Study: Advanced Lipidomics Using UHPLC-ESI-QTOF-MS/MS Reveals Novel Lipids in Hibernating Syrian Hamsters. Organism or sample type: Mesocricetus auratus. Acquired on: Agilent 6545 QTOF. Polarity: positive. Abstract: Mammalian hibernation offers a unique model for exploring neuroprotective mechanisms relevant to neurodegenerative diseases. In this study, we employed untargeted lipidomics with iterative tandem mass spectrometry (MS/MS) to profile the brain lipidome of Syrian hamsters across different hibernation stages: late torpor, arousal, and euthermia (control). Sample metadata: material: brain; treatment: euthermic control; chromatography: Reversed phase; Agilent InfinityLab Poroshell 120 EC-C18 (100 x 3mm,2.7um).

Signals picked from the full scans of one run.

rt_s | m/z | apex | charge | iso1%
13 | 233.931 | 5.8e2 | - | -
16 | 295.210 | 5.8e2 | - | -
21 | 251.185 | 6.4e2 | - | -
23 | 226.182 | 5.4e2 | - | -
26 | 192.122 | 5.4e2 | - | -
32 | 163.039 | 5.6e2 | - | -
40 | 409.320 | 1.4e3 | - | -
41 | 760.584 | 1.9e3 | - | -
41 | 443.304 | 1.7e3 | - | -
41 | 395.304 | 1.6e3 | - | -
41 | 429.289 | 1.5e3 | - | -
41 | 457.321 | 1.2e3 | - | -
41 | 423.336 | 9.0e2 | - | -
41 | 365.034 | 6.3e2 | - | -
43 | 283.019 | 4.2e3 | - | -
43 | 248.114 | 2.8e3 | - | -
43 | 204.087 | 2.8e3 | - | -
43 | 184.072 | 2.8e3 | - | -
43 | 298.100 | 2.3e3 | - | -
43 | 156.075 | 1.9e3 | - | -
43 | 206.102 | 1.7e3 | - | -
43 | 116.035 | 1.2e3 | - | -
43 | 109.029 | 1.2e3 | - | -
43 | 112.051 | 9.5e2 | - | -
43 | 139.050 | 8.9e2 | - | -
44 | 828.516 | 5.0e3 | - | -
44 | 178.009 | 4.5e3 | - | -
44 | 192.123 | 3.4e3 | - | -
44 | 103.039 | 3.4e3 | - | -
44 | 231.170 | 2.9e3 | - | -
44 | 115.051 | 2.5e3 | - | -
44 | 327.141 | 2.3e3 | - | -
44 | 241.154 | 2.3e3 | - | -
44 | 214.006 | 2.2e3 | - | -
44 | 204.123 | 2.1e3 | - | -
44 | 129.066 | 2.0e3 | - | -
44 | 265.112 | 1.6e3 | - | -
44 | 140.069 | 1.5e3 | - | -
44 | 445.290 | 1.4e3 | - | -
44 | 229.155 | 1.0e3 | - | -
45 | 371.108 | 4.4e3 | - | -
45 | 104.993 | 4.4e3 | - | -
45 | 169.059 | 3.6e3 | - | -
45 | 265.212 | 3.5e3 | - | -
45 | 148.004 | 3.1e3 | - | -
45 | 148.035 | 2.7e3 | - | -
45 | 229.980 | 2.7e3 | - | -
45 | 101.071 | 1.1e3 | - | -
45 | 415.255 | 9.0e2 | - | -
46 | 344.228 | 5.0e3 | 1 | 18
46 | 231.939 | 4.4e3 | - | -
46 | 284.972 | 4.4e3 | - | -
46 | 215.965 | 4.2e3 | - | -
46 | 316.921 | 4.1e3 | - | -
46 | 112.896 | 3.9e3 | - | -
46 | 159.028 | 3.3e3 | - | -
46 | 200.068 | 3.3e3 | - | -
46 | 218.943 | 3.0e3 | - | -
46 | 193.983 | 2.5e3 | - | -
46 | 411.184 | 2.4e3 | - | -
46 | 245.954 | 2.1e3 | - | -
46 | 114.893 | 2.1e3 | - | -
46 | 196.983 | 2.0e3 | - | -
46 | 138.939 | 2.0e3 | - | -
46 | 327.202 | 1.9e3 | - | -
46 | 228.953 | 1.8e3 | - | -
46 | 276.905 | 1.8e3 | - | -
46 | 296.066 | 1.7e3 | - | -
46 | 181.962 | 1.6e3 | - | -
46 | 234.917 | 1.6e3 | - | -
46 | 165.988 | 1.4e3 | - | -
46 | 371.228 | 1.4e3 | - | -
46 | 398.924 | 1.3e3 | - | -
46 | 182.082 | 1.3e3 | - | -
46 | 140.053 | 1.3e3 | - | -
46 | 224.986 | 1.2e3 | - | -
46 | 272.951 | 1.1e3 | - | -
46 | 223.974 | 1.1e3 | - | -
46 | 443.359 | 1.0e3 | - | -
46 | 233.937 | 9.1e2 | - | -
46 | 459.308 | 9.0e2 | - | -
46 | 489.319 | 8.0e2 | - | -
46 | 268.105 | 7.7e2 | - | -
46 | 533.345 | 7.3e2 | - | -
46 | 185.032 | 7.3e2 | - | -
46 | 210.894 | 6.4e2 | - | -
46 | 517.348 | 5.8e2 | - | -
46 | 153.102 | 5.7e2 | - | -
46 | 621.397 | 5.5e2 | - | -
47 | 108.946 | 3.9e3 | - | -
47 | 174.130 | 3.6e3 | - | -
47 | 247.913 | 2.0e3 | - | -
47 | 252.213 | 2.0e3 | - | -
47 | 233.079 | 1.9e3 | - | -
47 | 209.957 | 1.7e3 | - | -
47 | 320.975 | 1.6e3 | - | -
47 | 110.035 | 1.3e3 | - | -
47 | 119.036 | 1.2e3 | - | -
47 | 151.951 | 1.1e3 | - | -
47 | 491.300 | 1.1e3 | 1 | 41
47 | 261.929 | 8.3e2 | - | -
47 | 226.867 | 7.1e2 | - | -
47 | 288.925 | 7.0e2 | - | -
47 | 249.910 | 5.8e2 | - | -
47 | 186.053 | 5.8e2 | - | -
48 | 208.012 | 3.5e3 | - | -
48 | 188.070 | 3.2e3 | - | -
48 | 202.180 | 3.0e3 | - | -
48 | 241.998 | 2.4e3 | - | -
48 | 160.902 | 2.1e3 | - | -
48 | 176.066 | 1.9e3 | - | -
48 | 298.993 | 1.7e3 | - | -
48 | 226.023 | 1.6e3 | - | -
48 | 336.949 | 1.1e3 | - | -
48 | 205.098 | 1.0e3 | - | -
48 | 127.086 | 9.7e2 | - | -
48 | 226.180 | 9.3e2 | - | -
48 | 125.071 | 8.5e2 | - | -
48 | 378.215 | 8.5e2 | - | -
48 | 178.873 | 8.4e2 | - | -
48 | 146.061 | 8.1e2 | - | -
48 | 212.852 | 8.1e2 | - | -
48 | 110.944 | 7.9e2 | - | -
48 | 265.129 | 7.0e2 | - | -
48 | 192.171 | 6.4e2 | - | -
48 | 230.186 | 5.6e2 | - | -
49 | 176.876 | 2.8e3 | - | -
49 | 262.084 | 1.7e3 | - | -
49 | 196.878 | 1.4e3 | - | -
49 | 109.077 | 1.3e3 | - | -
49 | 107.050 | 9.9e2 | - | -
49 | 216.064 | 9.1e2 | - | -
49 | 441.188 | 8.9e2 | - | -
49 | 131.162 | 6.9e2 | - | -
49 | 152.935 | 6.4e2 | - | -
49 | 105.071 | 6.2e2 | - | -
50 | 126.107 | 1.2e3 | - | -
50 | 289.141 | 1.1e3 | - | -
50 | 331.117 | 9.8e2 | - | -
50 | 152.071 | 9.2e2 | - | -
50 | 260.196 | 8.3e2 | - | -
50 | 277.176 | 7.4e2 | - | -
50 | 461.194 | 7.0e2 | - | -
50 | 485.288 | 6.6e2 | - | -
50 | 477.188 | 6.5e2 | - | -
51 | 222.029 | 2.2e3 | - | -
51 | 251.185 | 1.3e3 | - | -
51 | 381.252 | 7.7e2 | - | -
51 | 293.161 | 7.5e2 | - | -
51 | 123.092 | 5.9e2 | - | -
51 | 199.086 | 5.8e2 | - | -
51 | 415.188 | 5.5e2 | - | -
51 | 335.225 | 5.3e2 | - | -
52 | 203.150 | 3.4e3 | 1 | 16
52 | 354.080 | 2.7e3 | - | -
52 | 309.227 | 2.2e3 | - | -
53 | 178.108 | 3.4e3 | - | -
53 | 144.102 | 2.9e3 | 1 | 15
53 | 243.026 | 8.1e2 | - | -
54 | 228.196 | 3.4e3 | - | -
54 | 161.129 | 2.5e3 | - | -
54 | 189.134 | 2.4e3 | - | -
54 | 206.056 | 2.3e3 | - | -
54 | 318.276 | 2.0e3 | - | -
54 | 298.178 | 1.7e3 | - | -
54 | 167.083 | 9.7e2 | - | -
54 | 125.000 | 8.5e2 | - | -
54 | 266.149 | 6.4e2 | - | -
54 | 439.210 | 6.4e2 | - | -
55 | 127.039 | 1.6e3 | - | -
55 | 171.150 | 1.2e3 | - | -
55 | 225.016 | 9.0e2 | - | -
55 | 193.159 | 5.8e2 | - | -
55 | 238.144 | 5.5e2 | - | -
56 | 130.097 | 2.6e3 | - | -
57 | 485.359 | 1.9e3 | 1 | 33
57 | 261.038 | 5.9e2 | - | -
57 | 197.101 | 5.7e2 | - | -
57 | 210.113 | 5.7e2 | - | -
58 | 324.228 | 8.1e2 | - | -
58 | 127.074 | 5.4e2 | - | -
59 | 445.233 | 3.6e3 | - | -
59 | 258.181 | 1.0e3 | - | -
60 | 398.313 | 4.3e3 | - | -
60 | 325.226 | 5.5e2 | - | -
61 | 144.927 | 1.7e3 | - | -
61 | 180.904 | 1.6e3 | - | -
61 | 158.093 | 1.4e3 | - | -
61 | 192.138 | 8.6e2 | - | -
62 | 326.197 | 5.7e2 | - | -
63 | 430.244 | 2.8e3 | 1 | 25
63 | 305.001 | 1.3e3 | - | -
63 | 208.133 | 8.8e2 | - | -
63 | 169.133 | 5.3e2 | - | -
64 | 400.292 | 8.8e2 | - | -
64 | 342.266 | 5.9e2 | - | -
65 | 147.113 | 9.6e2 | - | -
66 | 281.138 | 4.5e3 | - | -
66 | 135.081 | 3.7e3 | - | -
66 | 460.270 | 3.2e3 | - | -
66 | 453.166 | 2.4e3 | 1 | 30
66 | 397.201 | 1.8e3 | - | -
66 | 295.118 | 1.6e3 | - | -
66 | 548.322 | 1.6e3 | - | -
66 | 516.332 | 1.5e3 | - | -
66 | 560.323 | 1.5e3 | - | -
66 | 544.363 | 1.2e3 | - | -
66 | 202.886 | 9.9e2 | - | -
66 | 107.086 | 8.8e2 | - | -
66 | 367.269 | 8.2e2 | - | -
67 | 157.080 | 1.2e3 | - | -
67 | 316.234 | 1.1e3 | - | -
69 | 189.160 | 1.2e3 | - | -
69 | 270.316 | 9.4e2 | - | -
69 | 129.109 | 6.4e2 | - | -
70 | 599.389 | 2.4e3 | 1 | 38
70 | 236.128 | 1.8e3 | - | -
70 | 327.232 | 1.3e3 | 1 | 33
70 | 279.093 | 1.1e3 | - | -
70 | 228.269 | 7.0e2 | - | -
70 | 501.382 | 6.8e2 | - | -
72 | 228.179 | 1.6e3 | - | -
72 | 252.159 | 7.5e2 | - | -
72 | 171.155 | 5.8e2 | - | -
72 | 367.223 | 5.3e2 | - | -
73 | 478.322 | 1.4e3 | - | -
73 | 214.122 | 1.4e3 | - | -
73 | 303.231 | 1.2e3 | - | -
74 | 284.888 | 7.0e2 | - | -
74 | 238.182 | 5.9e2 | - | -
75 | 250.144 | 1.4e3 | - | -
75 | 252.123 | 1.0e3 | - | -
75 | 272.258 | 8.3e2 | - | -
75 | 465.297 | 5.5e2 | - | -
76 | 343.296 | 4.9e3 | - | -
76 | 401.348 | 1.4e3 | - | -
76 | 354.285 | 7.7e2 | - | -
77 | 120.091 | 2.6e3 | - | -
77 | 376.306 | 1.1e3 | - | -
77 | 332.279 | 9.3e2 | - | -
77 | 329.269 | 6.9e2 | - | -
77 | 215.176 | 6.4e2 | - | -
77 | 191.179 | 6.3e2 | - | -
77 | 345.264 | 6.0e2 | - | -
78 | 178.123 | 1.7e3 | - | -
78 | 327.252 | 1.3e3 | 1 | 30
78 | 254.139 | 1.3e3 | - | -
78 | 176.139 | 1.2e3 | - | -
78 | 417.332 | 8.6e2 | - | -
78 | 404.319 | 8.2e2 | - | -
78 | 135.117 | 6.8e2 | - | -
78 | 401.279 | 6.0e2 | - | -
79 | 223.064 | 3.5e3 | - | -
79 | 230.248 | 2.7e3 | - | -
79 | 384.772 | 1.3e3 | 2 | 58
79 | 297.242 | 6.2e2 | - | -
80 | 294.206 | 4.7e3 | 1 | 16
80 | 221.117 | 2.6e3 | - | -
80 | 335.233 | 1.2e3 | - | -
80 | 425.303 | 7.2e2 | - | -
80 | 253.216 | 6.9e2 | - | -
81 | 403.317 | 1.8e3 | - | -
82 | 442.337 | 2.3e3 | - | -
82 | 119.050 | 7.2e2 | - | -
82 | 104.992 | 6.5e2 | - | -
83 | 495.426 | 7.9e2 | - | -
85 | 142.948 | 1.3e3 | - | -
85 | 301.222 | 5.6e2 | - | -
86 | 270.315 | 7.5e2 | - | -
87 | 414.321 | 9.8e2 | - | -
87 | 566.428 | 5.6e2 | - | -
88 | 298.346 | 1.9e3 | - | -
88 | 500.379 | 1.7e3 | - | -
88 | 157.975 | 5.4e2 | - | -
89 | 226.134 | 1.5e3 | - | -
91 | 114.092 | 3.8e3 | - | -
91 | 288.253 | 8.9e2 | - | -
93 | 174.149 | 6.3e2 | - | -
94 | 256.299 | 1.1e3 | - | -
95 | 164.930 | 4.3e3 | - | -
95 | 336.311 | 7.5e2 | - | -
96 | 279.159 | 3.0e3 | 1 | 19
96 | 419.277 | 5.8e2 | - | -
97 | 100.113 | 9.9e2 | - | -
97 | 325.228 | 6.1e2 | - | -
98 | 205.086 | 8.5e2 | - | -
99 | 435.267 | 6.2e2 | - | -
101 | 592.264 | 3.3e3 | 1 | 35
101 | 614.246 | 1.6e3 | 1 | 37
101 | 399.316 | 1.3e3 | - | -
101 | 636.229 | 7.7e2 | - | -
102 | 357.300 | 1.7e3 | - | -
103 | 603.293 | 1.7e3 | - | -
103 | 273.185 | 1.1e3 | - | -
103 | 621.303 | 6.6e2 | - | -
104 | 546.282 | 1.5e3 | 1 | 22
104 | 158.997 | 6.4e2 | - | -
105 | 371.326 | 1.8e3 | - | -
105 | 274.274 | 1.1e3 | - | -
105 | 539.276 | 1.0e3 | - | -
105 | 397.293 | 9.3e2 | - | -
105 | 429.379 | 7.6e2 | - | -
105 | 263.082 | 6.1e2 | - | -
105 | 440.358 | 6.1e2 | - | -
105 | 358.303 | 5.7e2 | - | -
105 | 240.917 | 5.5e2 | - | -
105 | 339.289 | 5.3e2 | - | -
106 | 332.331 | 3.1e3 | 1 | 28
106 | 395.277 | 2.4e3 | 1 | 26
106 | 373.295 | 2.1e3 | 1 | 24
106 | 390.322 | 9.9e2 | - | -
106 | 385.300 | 5.6e2 | - | -
107 | 130.097 | 8.2e2 | - | -
107 | 281.247 | 7.5e2 | - | -
107 | 396.330 | 5.8e2 | - | -
108 | 441.788 | 1.0e3 | 2 | 51
108 | 124.025 | 7.6e2 | - | -
108 | 202.108 | 5.7e2 | - | -
109 | 416.336 | 1.2e3 | 1 | 41
109 | 251.184 | 5.9e2 | - | -
110 | 468.309 | 1.9e3 | 1 | 31
110 | 258.279 | 6.0e2 | - | -
110 | 392.281 | 5.6e2 | - | -
111 | 398.313 | 4.2e3 | - | -
111 | 172.097 | 6.5e2 | - | -
113 | 291.252 | 1.0e3 | - | -
114 | 329.160 | 1.1e3 | - | -
114 | 308.279 | 8.1e2 | - | -
115 | 288.290 | 3.8e3 | 1 | 21
115 | 403.233 | 3.1e3 | 1 | 23
116 | 462.289 | 9.2e2 | - | -
116 | 238.144 | 7.1e2 | - | -
116 | 264.159 | 5.4e2 | - | -
117 | 298.274 | 1.9e3 | - | -
117 | 280.263 | 9.1e2 | - | -
118 | 206.916 | 9.7e2 | - | -
118 | 258.279 | 6.2e2 | - | -
118 | 103.955 | 5.5e2 | - | -
119 | 472.342 | 2.1e3 | 1 | 33
119 | 228.900 | 7.2e2 | - | -
120 | 186.912 | 2.5e3 | - | -
120 | 516.306 | 1.1e3 | - | -
121 | 344.279 | 9.2e2 | - | -
122 | 211.144 | 7.9e2 | - | -
122 | 268.915 | 6.6e2 | - | -
122 | 590.425 | 5.8e2 | - | -
123 | 390.321 | 2.2e3 | - | -
123 | 432.351 | 1.8e3 | 1 | 25
123 | 395.277 | 1.8e3 | - | -
123 | 373.295 | 1.7e3 | 1 | 27
123 | 566.321 | 1.1e3 | - | -
123 | 342.265 | 7.7e2 | - | -
123 | 498.400 | 5.8e2 | 1 | 44
124 | 140.002 | 7.8e2 | - | -
125 | 452.277 | 3.8e3 | 1 | 20
125 | 520.338 | 3.7e3 | 1 | 27
125 | 548.275 | 3.3e3 | - | -
125 | 442.337 | 2.0e3 | - | -
125 | 555.293 | 1.0e3 | - | -
125 | 572.298 | 8.6e2 | - | -
125 | 474.259 | 5.8e2 | - | -
126 | 546.399 | 6.9e2 | - | -
127 | 524.297 | 2.6e3 | - | -
127 | 498.283 | 1.1e3 | - | -
127 | 456.286 | 1.0e3 | 1 | 31
128 | 590.321 | 3.8e3 | 1 | 36
128 | 626.392 | 1.3e3 | - | -
128 | 398.232 | 1.0e3 | - | -
128 | 105.111 | 5.4e2 | - | -
129 | 524.276 | 3.1e3 | - | -
129 | 546.258 | 1.2e3 | - | -
130 | 465.357 | 2.5e3 | 1 | 25
131 | 332.964 | 1.4e3 | - | -
131 | 407.301 | 1.4e3 | 1 | 32
131 | 433.330 | 9.4e2 | - | -
131 | 180.126 | 7.8e2 | - | -
132 | 602.392 | 4.4e3 | 1 | 35
132 | 287.208 | 1.3e3 | - | -
132 | 286.232 | 1.1e3 | - | -
132 | 648.324 | 8.5e2 | - | -
132 | 370.295 | 5.7e2 | - | -
133 | 272.294 | 2.7e3 | 1 | 18
133 | 482.324 | 2.0e3 | - | -
133 | 758.204 | 1.8e3 | 1 | 37
133 | 652.259 | 1.7e3 | 1 | 40
133 | 690.215 | 1.4e3 | - | -
133 | 409.321 | 1.4e3 | - | -
133 | 395.305 | 1.3e3 | - | -
133 | 668.232 | 1.2e3 | - | -
133 | 423.337 | 1.0e3 | - | -
133 | 564.246 | 9.8e2 | - | -
133 | 584.347 | 9.5e2 | - | -
133 | 712.196 | 9.4e2 | 1 | 39
133 | 592.239 | 8.3e2 | - | -
133 | 586.230 | 7.5e2 | - | -
133 | 508.283 | 6.6e2 | - | -
133 | 678.253 | 6.5e2 | - | -
133 | 508.340 | 5.3e2 | - | -
134 | 581.308 | 5.3e2 | - | -
135 | 341.263 | 2.9e3 | - | -
